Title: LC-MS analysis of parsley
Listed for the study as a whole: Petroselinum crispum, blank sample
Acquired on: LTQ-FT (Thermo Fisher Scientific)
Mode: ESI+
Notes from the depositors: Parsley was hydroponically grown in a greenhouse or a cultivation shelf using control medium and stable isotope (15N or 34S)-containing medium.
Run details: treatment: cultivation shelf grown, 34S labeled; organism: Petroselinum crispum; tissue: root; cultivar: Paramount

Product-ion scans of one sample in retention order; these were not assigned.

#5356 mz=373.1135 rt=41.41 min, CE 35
TOP: 355.310. HIGH: 240.797 327.273 363.866 364.894. MID: 161.078 193.108 209.904 213.031 215.107 221.047 231.215 247.084 282.777 285.074 308.946 313.068 341.122.

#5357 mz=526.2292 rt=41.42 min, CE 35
TOP: 301.079 319.188 452.672. HIGH: 155.053 364.082 461.666 488.811 508.375 517.275. MID: 252.253 424.281 443.902 453.330 463.267 478.160 481.074 490.258 507.182.

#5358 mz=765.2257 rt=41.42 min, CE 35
TOP: 323.221 559.342. HIGH: 311.219 325.296 335.290 541.238 570.528 589.066 602.337 732.398 734.188 735.141. MID: 341.307 344.017 377.318 632.364 635.294 668.207.

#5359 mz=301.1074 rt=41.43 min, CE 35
TOP: 146.957 155.003. HIGH: 269.160 283.076. MID: 126.936 151.031 175.032 196.993 284.082 286.132. LOW: 145.096 161.061 237.175 255.190 273.132.

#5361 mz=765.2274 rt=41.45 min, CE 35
TOP: 311.105 323.216 559.193 735.073. HIGH: 291.190 325.260 340.890 347.160 349.378 365.396 401.283 437.153 523.254 541.168 589.065 720.379 746.835 747.837.

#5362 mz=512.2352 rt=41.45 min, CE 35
TOP: 494.303. HIGH: 310.233 319.220 438.503 445.734 447.378. MID: 155.042 301.052 306.156 334.191 350.406 365.845 422.321 457.403 458.273 469.446 490.425 503.651.

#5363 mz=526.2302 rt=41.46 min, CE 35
TOP: 452.798. HIGH: 300.975 319.119 461.688 488.740 508.292. MID: 154.982 363.986 462.372 478.313 490.098 517.431. LOW: 310.090 410.122 429.704 434.812 443.513 444.140.

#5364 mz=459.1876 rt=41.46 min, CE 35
TOP: 211.137 441.329. HIGH: 151.083 179.108 213.170 234.027 239.167 296.305 305.228 336.156 369.403 373.230 395.242 405.100 427.259 450.295. MID: 260.262 444.144.

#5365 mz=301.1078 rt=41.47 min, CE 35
TOP: 146.977 155.009. HIGH: 269.099 283.071 284.113 286.139. MID: 127.005 151.079 175.004 197.057 255.162. LOW: 144.939 161.033 233.042 237.063.

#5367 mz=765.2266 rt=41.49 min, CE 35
TOP: 311.232 323.231 559.154. HIGH: 291.195 325.323 341.141 523.229 541.228 589.281 735.139. MID: 377.356 401.159 440.160 505.102 529.240 588.559 746.342 747.278.

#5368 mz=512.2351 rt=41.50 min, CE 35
TOP: 350.110 494.237. HIGH: 183.057 201.210 217.186 258.965 300.941 319.083 329.380 348.414 370.433 380.254 382.942 447.940 462.802 466.451 481.151 495.589.

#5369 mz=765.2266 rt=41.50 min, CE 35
TOP: 311.192 323.202 559.239. HIGH: 279.193 291.232 325.293 341.046 523.258 541.233 589.226 735.181. MID: 345.259 365.120 401.222 419.468 435.316 505.238 747.206.

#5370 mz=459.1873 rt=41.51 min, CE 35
TOP: 441.395. HIGH: 211.030 233.083 234.110 250.944 283.145 297.054 423.164 440.400. MID: 155.193 183.161 193.101 263.226 271.227 313.026 326.104 405.326 415.238.

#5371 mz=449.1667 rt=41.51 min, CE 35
TOP: 405.238 431.181. HIGH: 343.016 368.180 384.808 395.236 430.251. MID: 180.855 241.128 259.135 273.061 316.900 362.890 375.702 389.373 413.458 426.738 440.885.

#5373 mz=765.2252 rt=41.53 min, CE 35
TOP: 311.145 323.220 559.102. HIGH: 325.270 341.051 523.110 541.204 589.111 735.116. MID: 251.290 279.211 291.239 312.286 401.209 435.293 529.273 571.325 747.062.

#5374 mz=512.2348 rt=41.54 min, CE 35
TOP: 319.085 447.001 494.400. HIGH: 181.099 204.957 216.928 219.259 240.192 301.250 305.059 366.313 396.275 423.423 450.207 466.033 469.264 495.363 502.770.

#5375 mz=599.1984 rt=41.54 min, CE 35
TOP: 563.222 581.107. HIGH: 461.223. MID: 479.165 515.163 527.219 545.156. LOW: 485.013.

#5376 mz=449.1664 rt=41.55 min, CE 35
TOP: 431.184. HIGH: 302.194 405.138 421.246. MID: 233.881 248.932 281.132 291.237 320.105 325.156 342.872 359.350 383.905 387.263 413.265 432.384 437.725.

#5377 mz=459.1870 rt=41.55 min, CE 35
TOP: 441.373. HIGH: 193.131 211.062 385.311 394.728 415.392 423.410. MID: 251.028 256.931 326.185 332.149 336.324 372.372 401.186 413.479 437.789 440.125 448.973.

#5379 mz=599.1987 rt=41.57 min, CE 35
TOP: 563.172 581.139. HIGH: 461.179. MID: 479.059 485.238 515.064 527.206 545.275.

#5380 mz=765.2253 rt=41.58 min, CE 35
TOP: 311.194 323.222 559.180. HIGH: 325.248 341.154 523.129 541.264 589.146 735.064. MID: 291.286 324.262 335.222 419.210 505.093 542.396 733.967 736.079 747.284.

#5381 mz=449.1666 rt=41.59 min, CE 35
TOP: 431.348. HIGH: 405.153 430.739. MID: 275.342 287.165 306.011 343.407 351.147 361.117 389.019 421.232 432.234 433.906 440.237. LOW: 161.089 204.253 261.195 392.062.

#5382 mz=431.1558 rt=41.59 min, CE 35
TOP: 251.108 269.191 353.196 395.255 412.488 413.224. HIGH: 136.932 213.066 222.972 233.083 302.088 325.166 383.246 385.087 403.152. MID: 324.128 326.288 414.307.

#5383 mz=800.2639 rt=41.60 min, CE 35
TOP: 559.180 765.116. HIGH: 311.170 323.181 541.312 735.116 764.427. MID: 251.069 296.209 325.189 340.661 341.265 472.111 505.173 523.267 540.702 589.106 782.283.

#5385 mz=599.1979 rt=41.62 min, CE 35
TOP: 563.202 581.080. HIGH: 461.155. MID: 479.061 485.245 515.087 527.234 545.167.

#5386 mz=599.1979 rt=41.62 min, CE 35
TOP: 563.173 564.214 581.154 582.173. MID: 461.159 462.282 480.103 516.107 528.271 545.186 546.224. LOW: 478.967 485.521 486.339 527.249 590.365.

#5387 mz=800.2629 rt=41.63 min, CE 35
TOP: 559.220 765.112. HIGH: 311.271 323.277 341.092 541.211 735.050 764.408. MID: 251.259 279.161 291.229 325.206 523.246 589.307 653.372 671.253 782.602 788.439.

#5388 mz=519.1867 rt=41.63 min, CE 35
TOP: 357.259 501.303. HIGH: 271.119 475.306 483.289 502.259. MID: 169.960 300.131 317.285 343.296 358.234 378.343 389.450 433.211 439.189 447.471 457.310 458.166.

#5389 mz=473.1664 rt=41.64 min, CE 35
TOP: 321.009 429.314 455.313. HIGH: 260.746 311.275 387.223 413.227 437.195 454.666. MID: 162.933 265.238 279.296 293.157 333.234 369.082 377.126 409.401 456.056.

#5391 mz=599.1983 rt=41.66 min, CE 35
TOP: 564.258 582.254. HIGH: 563.309 581.363. MID: 461.079 462.228 480.115 486.118 528.169 546.205. LOW: 470.834 479.062 516.145.

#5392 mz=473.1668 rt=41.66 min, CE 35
TOP: 429.303 455.105. HIGH: 260.997 265.134 321.003 368.976 387.212 437.174. MID: 216.997 228.096 260.051 353.140 405.258 408.098 408.788 427.220 436.147 456.554.

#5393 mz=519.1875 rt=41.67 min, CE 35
TOP: 357.136 501.267. HIGH: 271.127 475.390 483.328 502.382. MID: 327.276 329.308 343.178 345.299 356.260 390.159 395.257 396.175 435.965 447.396 476.296 489.257.

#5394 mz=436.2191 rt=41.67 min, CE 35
TOP: 211.152 273.103 274.186 347.119 418.380. HIGH: 256.177 345.241 349.047 382.992 391.077 400.470 401.182 417.695 427.469. MID: 249.063 294.990 351.311 413.123.

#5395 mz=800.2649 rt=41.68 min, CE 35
TOP: 559.131 765.051. HIGH: 311.166 323.244 341.100 735.100. MID: 250.972 279.090 325.263 401.185 523.164 541.067 589.382 671.354 764.044 782.126. LOW: 473.462 758.813.

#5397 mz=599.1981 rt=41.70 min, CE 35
TOP: 563.160 564.259 581.137 582.150. MID: 461.120 462.137 480.259 516.202 528.200 546.208 590.595. LOW: 342.095 420.336 485.197 486.293 492.174 526.872 545.182.

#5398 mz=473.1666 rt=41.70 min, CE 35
TOP: 429.305 455.344. HIGH: 225.088 311.359 320.961 329.073 353.134 387.250 413.070 445.174 454.406. MID: 260.850 354.858 369.131 409.182 411.433 437.134 464.740.

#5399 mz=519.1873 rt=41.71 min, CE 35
TOP: 501.332. HIGH: 271.131 324.163 357.149 475.166. MID: 289.195 327.301 339.269 343.195 367.232 403.135 413.374 439.386 455.160 473.540 483.222 502.237. LOW: 487.461.

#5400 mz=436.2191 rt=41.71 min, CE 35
TOP: 274.097 417.236 418.175. HIGH: 211.102 273.100 347.129 349.107 383.056 390.408 391.209 401.307. MID: 223.964 229.064 346.034 354.430 372.401 392.291 418.882.

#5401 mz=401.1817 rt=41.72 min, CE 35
TOP: 383.152. HIGH: 329.179 343.195. MID: 273.070 293.224 311.093 325.291 336.131 336.832 337.717 365.226 391.886. LOW: 129.961 237.175 330.298 341.296 379.072 392.754.

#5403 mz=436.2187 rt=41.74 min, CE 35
TOP: 274.104 391.107 401.012 418.312. HIGH: 137.025 211.119 248.729 308.756 347.228 364.782 417.228. MID: 273.207 349.036 370.922 382.879 387.933 390.261 425.415.

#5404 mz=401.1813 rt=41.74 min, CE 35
TOP: 383.232. HIGH: 329.219 336.292. MID: 261.237 337.789 343.156 391.687 392.375. LOW: 205.211 257.155 304.350 327.405 331.705 339.367 344.336 363.034 369.023 369.799.

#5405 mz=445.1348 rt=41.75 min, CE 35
TOP: 427.318. HIGH: 221.033 239.153 263.166 305.129 391.361 408.292 409.089 426.425. MID: 197.065 265.057 371.703 382.420 383.216 384.160 399.198 430.193 435.748.

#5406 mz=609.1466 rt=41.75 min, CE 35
TOP: 271.039. MID: 433.105.

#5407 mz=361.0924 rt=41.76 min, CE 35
TOP: 343.161. HIGH: 271.211 341.961 344.187. MID: 168.920 197.149 217.222 232.144 247.224 272.986 289.108 299.173 301.129 304.913 305.851 316.274 319.331 352.228.

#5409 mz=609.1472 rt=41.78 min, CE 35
TOP: 271.076. MID: 433.149.

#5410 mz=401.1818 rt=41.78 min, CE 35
TOP: 383.233. HIGH: 336.288. MID: 293.221 329.281 343.200 349.225 391.733. LOW: 130.008 181.042 243.182 279.282 325.341 338.344 347.209 357.261 365.211 373.188 385.169.

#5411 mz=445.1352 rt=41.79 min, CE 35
TOP: 221.135 239.072 253.234 263.195 305.234 409.182 427.237. HIGH: 197.069 230.956 249.161 372.942 391.242 395.344 399.182 426.314. MID: 199.098 340.912 371.692.

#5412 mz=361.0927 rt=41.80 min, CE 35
TOP: 343.231. HIGH: 287.935 299.156 336.016 342.163. MID: 169.150 199.043 212.970 215.082 229.176 231.192 232.273 241.057 244.892 260.211 316.389 325.232 333.031.

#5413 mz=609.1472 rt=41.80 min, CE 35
TOP: 271.085. HIGH: 272.071. MID: 433.122. LOW: 434.205.

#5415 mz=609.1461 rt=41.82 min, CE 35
TOP: 271.067. MID: 433.075.

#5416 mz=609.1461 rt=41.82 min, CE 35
TOP: 271.063. HIGH: 272.081. MID: 433.107.

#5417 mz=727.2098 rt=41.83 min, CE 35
TOP: 271.039 433.123 565.078. MID: 403.271. LOW: 595.232.

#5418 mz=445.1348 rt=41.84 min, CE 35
TOP: 426.986. HIGH: 192.973 196.977 220.939 253.053 263.092 305.093. MID: 194.122 198.932 239.051 269.273 287.013 353.299 383.445 384.238 391.074 401.456 409.230.

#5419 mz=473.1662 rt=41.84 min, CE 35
TOP: 430.197 456.289 464.703. HIGH: 221.185 260.234 321.091 365.322 388.119 440.987 455.436. MID: 154.893 222.151 250.896 310.960 349.296 428.339 438.360 457.371.

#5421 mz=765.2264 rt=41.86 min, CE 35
TOP: 311.173 323.163 559.251. HIGH: 325.060 340.836 523.049 541.113 588.709 735.196 747.138. MID: 279.187 419.115 452.722 571.028 589.402 717.023 734.511 746.266.

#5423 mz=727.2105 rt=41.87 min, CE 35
TOP: 271.074 433.090 565.066. LOW: 403.261.

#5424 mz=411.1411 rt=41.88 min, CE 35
TOP: 393.153. MID: 349.243. LOW: 365.247 375.270.

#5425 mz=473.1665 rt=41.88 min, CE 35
TOP: 430.241 455.674 456.346. HIGH: 177.059 221.164 248.892 267.015 322.181 409.940 416.458 430.928 457.540. MID: 332.280 373.208 428.370 429.202 433.305 451.827.

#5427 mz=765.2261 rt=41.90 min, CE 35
TOP: 311.291 323.150 541.063 559.239 579.237. HIGH: 251.195 325.265 353.090 401.381 419.657 505.058 523.327 525.153 529.218 621.644 735.189 746.681 747.464.

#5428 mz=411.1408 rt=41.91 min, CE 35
TOP: 393.169. MID: 349.257. LOW: 375.266.

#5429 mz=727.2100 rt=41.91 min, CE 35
TOP: 271.052 433.187 565.133. LOW: 403.257 708.337.

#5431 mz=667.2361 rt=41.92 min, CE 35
TOP: 249.202 513.197. HIGH: 380.861 634.417 649.282. MID: 287.133 363.224 491.294 495.107 505.409 535.030 586.485 635.439. LOW: 339.154 369.125 477.341 481.800 622.637.

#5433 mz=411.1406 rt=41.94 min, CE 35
TOP: 393.183. MID: 349.260. LOW: 375.188.

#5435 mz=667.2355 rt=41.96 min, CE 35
TOP: 249.109 380.944 513.164. HIGH: 363.038 535.094. MID: 287.025 427.497 491.270 585.440 634.251 635.514 648.022 649.225 652.001. LOW: 310.294 369.126 596.654 636.449.

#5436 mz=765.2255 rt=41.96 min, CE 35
TOP: 323.204 541.389 559.088 749.340. HIGH: 279.046 291.169 517.116 571.167 579.386 589.319 632.327 634.961 690.239 721.488 735.134 746.403 747.510 751.767.

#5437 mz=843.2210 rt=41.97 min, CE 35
TOP: 301.102 463.187 549.146 681.157 711.210. HIGH: 595.171. MID: 505.298 799.467 824.672. LOW: 258.217 286.105 433.240 625.145 666.493 693.339 753.192 757.223.

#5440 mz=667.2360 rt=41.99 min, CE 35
TOP: 249.091 513.295. HIGH: 362.999 381.014 512.693 534.896 634.360 635.242 648.369 649.316. MID: 310.108 325.037 371.306 380.337 585.604 619.833. LOW: 631.053 651.965.

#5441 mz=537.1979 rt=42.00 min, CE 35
TOP: 519.157. HIGH: 289.155 357.065 361.077 373.430 374.828 396.127 463.726 473.004. MID: 337.277 369.317 401.030 412.920 438.443 477.353 491.109 493.136 510.064.

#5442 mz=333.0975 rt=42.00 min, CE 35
TOP: 155.024. HIGH: 160.975 315.111. MID: 126.974 176.999 194.986 283.149 314.319. LOW: 138.977 179.015 208.036.

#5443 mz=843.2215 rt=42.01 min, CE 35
TOP: 463.238 549.192 681.141 711.135. HIGH: 301.175. LOW: 285.979 433.513 505.288 595.281 761.632 824.392 825.341 826.063.

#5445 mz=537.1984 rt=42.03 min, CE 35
TOP: 519.222. HIGH: 425.177 491.304 500.367. MID: 270.245 330.137 344.148 361.220 370.679 387.250 395.431 446.225 448.236 453.336 462.817 463.758 505.354 509.354.

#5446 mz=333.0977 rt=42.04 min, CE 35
TOP: 154.938 315.127. MID: 126.921 139.041 160.999 177.005 194.977 283.069 314.300. LOW: 179.055 192.956 208.036.

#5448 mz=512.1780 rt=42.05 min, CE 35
TOP: 333.160. HIGH: 447.207. MID: 155.032 350.372 365.072 368.126 438.362 438.981 447.908 459.122 490.206 493.727 494.465 502.580 503.288. LOW: 321.130 334.916 412.397.

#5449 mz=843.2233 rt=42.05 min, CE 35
TOP: 463.217 549.103 681.261 711.328. HIGH: 301.129. MID: 505.456 595.363 625.268 666.934 680.566 710.716 799.493 824.721. LOW: 270.903 296.323 543.308 636.954 751.387.
